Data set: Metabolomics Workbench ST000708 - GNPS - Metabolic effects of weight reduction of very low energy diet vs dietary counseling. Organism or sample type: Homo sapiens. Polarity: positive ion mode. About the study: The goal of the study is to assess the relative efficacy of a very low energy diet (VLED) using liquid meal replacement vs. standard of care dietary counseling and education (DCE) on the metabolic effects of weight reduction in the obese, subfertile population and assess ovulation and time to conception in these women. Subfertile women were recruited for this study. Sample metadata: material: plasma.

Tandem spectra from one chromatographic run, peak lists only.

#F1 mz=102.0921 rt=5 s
|mz|intensity|
|---|---|
|60.0449|1000|
|60.0815|84|
|102.0883|703|

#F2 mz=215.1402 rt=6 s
|mz|intensity|
|---|---|
|69.9618|171|
|80.9579|36|
|89.0341|217|
|97.0665|39|
|98.9739|39|
|112.9226|287|
|113.9508|542|
|127.0805|33|
|131.0816|486|
|131.9612|91|
|152.9503|37|
|154.9326|528|
|154.9763|541|
|155.0033|53|
|155.0912|61|
|155.1158|49|
|156.0859|82|
|156.9397|37|
|156.9510|37|
|157.0918|37|
|157.0971|62|
|170.0797|64|
|172.9408|160|
|173.0862|52|
|173.1282|1000|
|174.0109|65|
|181.0629|53|
|198.1320|111|

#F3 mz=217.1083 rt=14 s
|mz|intensity|
|---|---|
|54.9860|55|
|54.9950|25|
|55.0533|21|
|71.9508|22|
|83.0456|60|
|98.9717|1000|
|99.0061|21|
|101.0558|21|
|111.0414|39|
|114.9141|121|
|138.9987|56|
|155.0634|212|
|156.9274|59|
|157.0099|477|
|158.0058|132|
|173.0720|155|
|175.9777|49|

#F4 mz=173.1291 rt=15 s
|mz|intensity|
|---|---|
|56.9648|120|
|58.0726|29|
|69.9596|47|
|71.9364|96|
|71.9517|64|
|81.0665|34|
|86.0554|118|
|88.0852|26|
|89.0330|434|
|109.0609|29|
|109.0940|39|
|111.0508|49|
|112.9175|439|
|113.0322|30|
|113.9448|326|
|114.9146|40|
|114.9350|50|
|115.0773|30|
|127.0699|42|
|128.0529|85|
|131.0757|1000|
|131.1060|43|
|154.9236|199|
|154.9663|263|
|154.9926|35|
|155.0780|105|
|155.0969|82|
|156.0619|47|

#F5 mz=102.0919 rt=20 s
|mz|intensity|
|---|---|
|58.0662|22|
|60.0449|1000|
|60.0817|33|
|102.0887|671|

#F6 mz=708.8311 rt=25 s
|mz|intensity|
|---|---|
|136.9389|219|
|218.9421|167|
|234.9149|544|
|316.9187|521|
|332.8920|528|
|414.8980|364|
|430.8676|60|
|512.8733|739|
|528.8450|86|
|528.8699|39|
|610.8515|1000|
|626.8190|42|
|708.8273|587|

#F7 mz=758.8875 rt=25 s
|mz|intensity|
|---|---|
|136.9391|162|
|202.9701|23|
|218.9428|215|
|234.9172|139|
|300.9457|314|
|300.9731|24|
|316.9186|538|
|332.8943|47|
|382.7815|21|
|382.9413|27|
|382.9545|45|
|398.9238|189|
|414.8996|137|
|464.7785|19|
|464.7942|19|
|464.9464|105|
|480.9241|467|
|496.9004|302|
|512.8853|28|
|562.7650|30|
|562.9286|256|
|578.7208|19|
|578.9031|633|
|594.8755|166|
|660.9053|299|
|676.8755|19|
|676.9026|22|
|758.8835|1000|

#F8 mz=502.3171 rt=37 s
|mz|intensity|
|---|---|
|88.0782|11|
|88.1133|369|
|338.1099|16|
|404.2220|18|
|405.9498|24|
|431.3533|21|
|449.3711|25|
|467.3755|76|
|500.7371|26|
|502.3217|1000|

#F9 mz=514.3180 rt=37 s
|mz|intensity|
|---|---|
|55.0604|8|
|83.0886|7|
|100.1140|133|
|119.0855|70|
|119.0997|11|
|135.0794|20|
|281.1363|19|
|367.9850|14|
|367.9958|6|
|368.0211|17|
|414.2119|20|
|415.2069|135|
|416.2099|63|
|468.1597|8|
|473.2460|8|
|478.2518|8|
|497.3854|17|
|514.3143|1000|

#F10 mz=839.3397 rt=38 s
|mz|intensity|
|---|---|
|425.1423|175|
|453.1670|1000|
|463.3623|172|
|464.3648|188|
|839.3434|234|

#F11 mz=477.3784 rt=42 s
|mz|intensity|
|---|---|
|88.1128|9|
|102.1272|197|
|282.2487|11|
|300.2614|12|
|307.2073|8|
|331.0449|7|
|376.2605|7|
|391.2437|5|
|393.0856|11|
|417.1942|5|
|417.2230|15|
|441.3223|6|
|442.3452|15|
|459.3459|8|
|477.3787|1000|

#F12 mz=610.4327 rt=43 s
|mz|intensity|
|---|---|
|86.0981|46|
|235.1808|1000|
|266.9978|85|
|281.0429|54|
|341.0299|26|
|355.0657|241|
|355.0939|87|
|400.9799|21|
|401.0167|21|
|415.0477|28|
|577.1172|58|
|610.4378|200|

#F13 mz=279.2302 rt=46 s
|mz|intensity|
|---|---|
|54.9891|43|
|67.0550|28|
|98.9758|1000|
|121.0294|23|
|123.1266|21|
|149.0244|735|
|157.0517|30|
|158.9980|312|
|159.0324|681|
|173.0494|27|
|177.0442|46|
|196.1437|30|
|201.0463|438|
|205.0871|76|
|219.0532|97|
|219.0912|199|
|219.1081|25|
|261.1873|50|

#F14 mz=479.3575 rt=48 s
|mz|intensity|
|---|---|
|88.1130|182|
|358.9428|14|
|358.9641|19|
|374.2336|18|
|392.2505|9|
|392.2652|11|
|419.2259|15|
|461.2578|5|
|461.3270|48|
|462.1943|27|
|462.2224|17|
|479.3564|1000|

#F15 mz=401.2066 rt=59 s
|mz|intensity|
|---|---|
|59.0634|499|
|59.0743|215|
|88.1146|761|
|89.1160|325|
|89.1263|169|
|114.9189|92|
|159.1191|109|
|173.1273|57|
|189.1611|89|
|192.9880|120|
|194.9252|90|
|240.1355|100|
|280.9295|252|
|296.9260|74|
|296.9561|148|
|340.9521|40|
|341.0668|119|
|341.0934|1000|
|383.2780|84|
|383.3361|169|
|401.2120|575|

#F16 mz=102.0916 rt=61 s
|mz|intensity|
|---|---|
|60.0475|1000|
|60.0829|64|
|102.0931|845|

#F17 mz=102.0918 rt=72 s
|mz|intensity|
|---|---|
|58.0667|25|
|60.0471|1000|
|60.0835|58|
|102.0927|682|

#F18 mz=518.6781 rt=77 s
|mz|intensity|
|---|---|
|136.9488|93|
|322.2705|1000|

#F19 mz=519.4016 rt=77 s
|mz|intensity|
|---|---|
|149.1314|23|
|323.2730|204|
|369.2782|36|
|403.3505|38|
|403.3652|85|
|415.2821|19|
|419.3216|58|
|455.3781|20|
|459.2914|81|
|465.3646|183|
|465.3870|122|
|483.3827|145|
|501.3940|845|
|502.3404|85|
|519.3965|1000|

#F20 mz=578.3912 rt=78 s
|mz|intensity|
|---|---|
|104.1075|29|
|184.0734|103|
|502.3294|70|
|520.3383|1000|
|578.3912|171|

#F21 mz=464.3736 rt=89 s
|mz|intensity|
|---|---|
|121.1045|69|
|131.0894|116|
|133.1000|81|
|147.1144|75|
|153.0907|35|
|155.0809|35|
|163.1456|106|
|167.1102|68|
|187.1448|142|
|189.1701|39|
|223.1706|585|
|263.1924|34|
|281.1855|35|
|291.2331|36|
|299.2006|48|
|313.2511|93|
|343.0125|84|
|369.3151|40|
|387.3328|55|
|393.3099|42|
|401.3458|333|
|411.3309|392|
|429.3444|345|
|447.1333|44|
|447.1546|119|
|447.1776|67|
|447.3451|806|
|464.3682|1000|

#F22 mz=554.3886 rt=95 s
|mz|intensity|
|---|---|
|104.1059|26|
|184.0728|116|
|478.3288|79|
|496.3390|1000|
|554.3924|100|

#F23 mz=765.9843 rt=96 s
|mz|intensity|
|---|---|
|459.2388|279|
|518.3228|1000|
|518.3661|73|
|519.3333|49|

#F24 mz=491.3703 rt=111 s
|mz|intensity|
|---|---|
|117.0067|14|
|147.0211|13|
|165.0312|58|
|183.0378|53|
|211.1290|124|
|228.9991|159|
|239.1588|64|
|303.2333|49|
|379.1097|38|
|403.3568|21|
|413.3509|15|
|431.3570|46|
|435.1711|518|
|456.3488|22|
|473.3687|27|
|474.2688|13|
|474.3683|17|
|489.8060|13|
|491.3683|1000|

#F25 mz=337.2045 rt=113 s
|mz|intensity|
|---|---|
|112.9909|36|
|122.9724|60|
|123.0653|28|
|124.9972|122|
|151.0031|72|
|153.0216|62|
|167.0391|43|
|170.9947|208|
|177.0228|33|
|185.0053|108|
|199.0245|36|
|216.9455|56|
|221.0778|50|
|225.0383|44|
|227.0568|51|
|236.1466|52|
|253.1036|40|
|254.1563|53|
|254.1849|40|
|319.1956|1000|
|320.2328|45|
|320.2984|45|
|337.2085|90|

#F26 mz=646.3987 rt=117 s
|mz|intensity|
|---|---|
|104.1049|95|
|184.0722|1000|
|203.0063|34|
|496.3207|53|
|534.3354|37|
|540.2998|74|
|543.1874|75|
|548.3181|75|
|586.2508|52|
|586.2759|435|
|586.3267|58|
|586.3796|136|
|587.2737|58|
|608.3290|164|
|628.3974|180|
|644.3455|61|

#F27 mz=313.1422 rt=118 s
|mz|intensity|
|---|---|
|91.0554|875|
|149.0229|1000|
|205.0829|421|
|253.2039|67|
|271.1349|42|
|313.1393|535|

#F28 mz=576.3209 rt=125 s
|mz|intensity|
|---|---|
|88.1127|278|
|411.1714|15|
|412.1794|23|
|412.2011|10|
|426.3475|9|
|433.1592|10|
|444.3416|6|
|454.1930|8|
|456.1564|36|
|516.1940|18|
|516.3184|10|
|531.2706|13|
|535.3438|7|
|540.4406|10|
|541.4678|12|
|558.4423|26|
|558.4670|61|
|559.4708|26|
|574.4880|15|
|576.3190|1000|

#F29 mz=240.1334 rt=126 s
|mz|intensity|
|---|---|
|84.0830|41|
|85.0415|352|
|114.0291|24|
|114.0366|32|
|127.0869|697|
|139.0835|35|
|142.0841|18|
|149.0244|122|
|157.9834|37|
|180.0702|30|
|198.0892|186|
|198.1291|31|
|240.1352|1000|

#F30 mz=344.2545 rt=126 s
|mz|intensity|
|---|---|
|79.0526|28|
|93.0732|27|
|98.9851|300|
|117.0714|29|
|119.0896|43|
|129.0724|38|
|131.0876|40|
|143.0866|70|
|152.0575|33|
|157.1012|78|
|161.1252|32|
|169.0981|28|
|171.1159|30|
|173.1361|28|
|174.9916|114|
|185.1313|29|
|213.1664|26|
|215.0283|29|
|233.0355|43|
|251.0006|224|
|267.1856|35|
|327.0093|405|
|327.0785|1000|
|327.1942|26|
|327.2267|61|
|327.2504|32|
|327.2800|39|
|344.2547|49|

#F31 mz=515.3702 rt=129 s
|mz|intensity|
|---|---|
|235.1462|7|
|247.1645|144|
|265.1752|225|
|273.1786|73|
|273.1906|48|
|273.2059|8|
|291.1931|92|
|319.2620|6|
|321.2473|12|
|395.1299|10|
|411.1612|25|
|411.1742|39|
|411.1974|7|
|455.1503|7|
|455.1745|11|
|455.1985|33|
|461.3896|7|
|497.4187|11|
|498.4439|14|
|515.3744|1000|

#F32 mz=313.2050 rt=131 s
|mz|intensity|
|---|---|
|65.0384|34|
|91.0554|583|
|123.1158|23|
|149.0221|1000|
|205.0854|286|
|212.1136|23|
|295.1938|972|
|295.2244|83|

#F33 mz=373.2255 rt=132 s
|mz|intensity|
|---|---|
|149.1380|41|
|246.2278|26|
|263.2355|81|
|271.9384|55|
|295.1897|1000|
|295.2169|228|
|338.2818|183|
|355.2062|94|
|355.2213|94|
|355.2433|94|
|355.2607|63|
|356.1086|31|

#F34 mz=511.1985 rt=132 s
|mz|intensity|
|---|---|
|86.0980|30|
|104.1062|120|
|105.1120|54|
|184.0722|378|
|185.0801|184|
|451.3087|69|
|453.2060|69|
|455.1383|716|
|493.3508|368|
|511.1949|1000|

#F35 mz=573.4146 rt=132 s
|mz|intensity|
|---|---|
|189.1547|10|
|256.9791|12|
|387.3503|11|
|453.1818|449|
|453.2244|22|
|459.3532|12|
|471.1950|18|
|513.2235|44|
|513.3221|141|
|537.4675|34|
|555.4149|30|
|555.4294|33|
|555.4547|22|
|573.4225|1000|

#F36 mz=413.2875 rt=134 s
|mz|intensity|
|---|---|
|295.1942|1000|
|295.2265|45|
|311.1730|46|
|312.1647|23|
|353.1494|84|
|353.2349|141|
|353.2573|110|
|355.2142|74|

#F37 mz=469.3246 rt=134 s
|mz|intensity|
|---|---|
|279.2440|398|
|310.1786|186|
|368.2207|101|
|391.3470|78|
|392.3628|419|
|398.3473|237|
|406.3537|240|
|409.2519|321|
|415.0688|162|
|415.3506|54|
|416.3350|162|
|416.3592|540|
|416.3817|189|
|416.4128|162|
|434.3564|1000|
|434.3820|165|
|434.3948|83|
|434.4218|110|
|452.3916|169|

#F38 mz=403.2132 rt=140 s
|mz|intensity|
|---|---|
|84.0878|6|
|197.0985|8|
|305.2344|8|
|321.2098|153|
|332.3050|6|
|342.9744|25|
|343.2014|61|
|343.2196|10|
|385.3492|9|
|403.2134|1000|

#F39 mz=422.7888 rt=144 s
|mz|intensity|
|---|---|
|56.9754|22|
|86.0969|27|
|104.1056|83|
|112.9890|66|
|118.9221|52|
|125.0030|86|
|136.9292|101|
|162.9457|80|
|184.0745|305|
|192.9548|60|
|208.0044|82|
|222.0144|107|
|240.0969|174|
|281.6888|301|
|296.0543|83|
|296.0675|223|
|321.2085|943|
|322.2006|164|
|322.2172|126|
|323.2225|430|
|422.7931|1000|

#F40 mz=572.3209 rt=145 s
|mz|intensity|
|---|---|
|60.0845|22|
|104.1064|209|
|146.9794|119|
|262.0793|91|
|341.3004|104|
|341.3194|52|
|367.3387|54|
|384.1888|55|
|487.2713|139|
|487.2865|124|
|487.3031|155|
|513.2914|1000|
|513.3468|127|
|546.3530|148|
|546.3697|33|
|554.3148|99|
|554.3408|442|
|572.3194|636|

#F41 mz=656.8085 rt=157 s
|mz|intensity|
|---|---|
|337.0211|24|
|393.0899|31|
|525.1758|62|
|527.1884|57|
|581.2404|330|
|582.2468|67|
|583.2482|230|
|584.2513|82|
|637.3039|1000|
|638.3104|73|
|639.3091|580|
|640.3141|253|
|648.3043|29|
|654.3286|109|
|656.8068|194|

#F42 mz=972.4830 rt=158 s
|mz|intensity|
|---|---|
|525.1797|24|
|581.2443|150|
|637.3060|1000|
|638.3137|59|
|654.3288|250|
|972.4832|175|

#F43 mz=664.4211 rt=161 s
|mz|intensity|
|---|---|
|184.0733|249|
|344.3221|9|
|581.2387|14|
|628.4011|9|
|637.2930|28|
|637.3200|11|
|654.3652|14|
|664.4222|1000|

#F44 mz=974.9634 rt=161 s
|mz|intensity|
|---|---|
|525.1740|24|
|581.2402|158|
|582.2526|23|
|637.3056|1000|
|638.3083|126|
|639.3173|58|
|640.3159|28|
|654.3331|164|
|659.2859|782|
|660.3033|28|
|966.4421|61|
|974.9613|616|

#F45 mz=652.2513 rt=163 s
|mz|intensity|
|---|---|
|184.0778|1000|
|368.1749|105|
|525.1859|440|
|592.4363|201|
|637.3025|277|

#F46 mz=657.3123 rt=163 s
|mz|intensity|
|---|---|
|525.1910|23|
|527.1932|32|
|528.1704|26|
|528.1904|61|
|581.2415|31|
|582.2475|54|
|583.2453|126|
|584.2512|326|
|637.3117|102|
|638.2987|65|
|639.3150|42|
|640.3107|1000|
|654.3234|22|

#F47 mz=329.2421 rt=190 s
|mz|intensity|
|---|---|
|80.9747|11|
|98.9843|365|
|174.9895|108|
|176.9845|41|
|176.9942|11|
|177.0178|7|
|251.0031|85|
|252.9955|142|
|253.0123|22|
|270.1437|25|
|312.1648|10|
|329.2409|1000|

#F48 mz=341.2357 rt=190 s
|mz|intensity|
|---|---|
|77.0405|21|
|152.0638|92|
|165.0718|23|
|182.0977|32|
|195.0726|33|
|229.0472|44|
|240.0939|27|
|245.2200|37|
|281.2472|44|
|281.2587|39|
|296.3091|40|
|299.2721|30|
|323.2268|1000|
|323.2506|42|
|323.2660|32|
|324.1961|42|

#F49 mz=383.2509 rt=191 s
|mz|intensity|
|---|---|
|323.2248|1000|
|341.2300|32|
|383.2556|397|

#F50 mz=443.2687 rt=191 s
|mz|intensity|
|---|---|
|309.2100|470|
|323.2249|1000|
|382.0610|22|
|383.2477|169|
|383.2706|62|
|383.2901|47|
|443.2670|477|

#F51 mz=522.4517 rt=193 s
|mz|intensity|
|---|---|
|93.0704|214|
|147.0850|67|
|149.1524|34|
|161.1338|70|
|165.0977|142|
|221.1945|165|
|245.2205|130|
|462.2479|89|
|469.3843|120|
|469.4072|300|
|481.2001|243|
|487.3999|611|
|505.4135|1000|
|505.4339|924|
|522.4574|876|
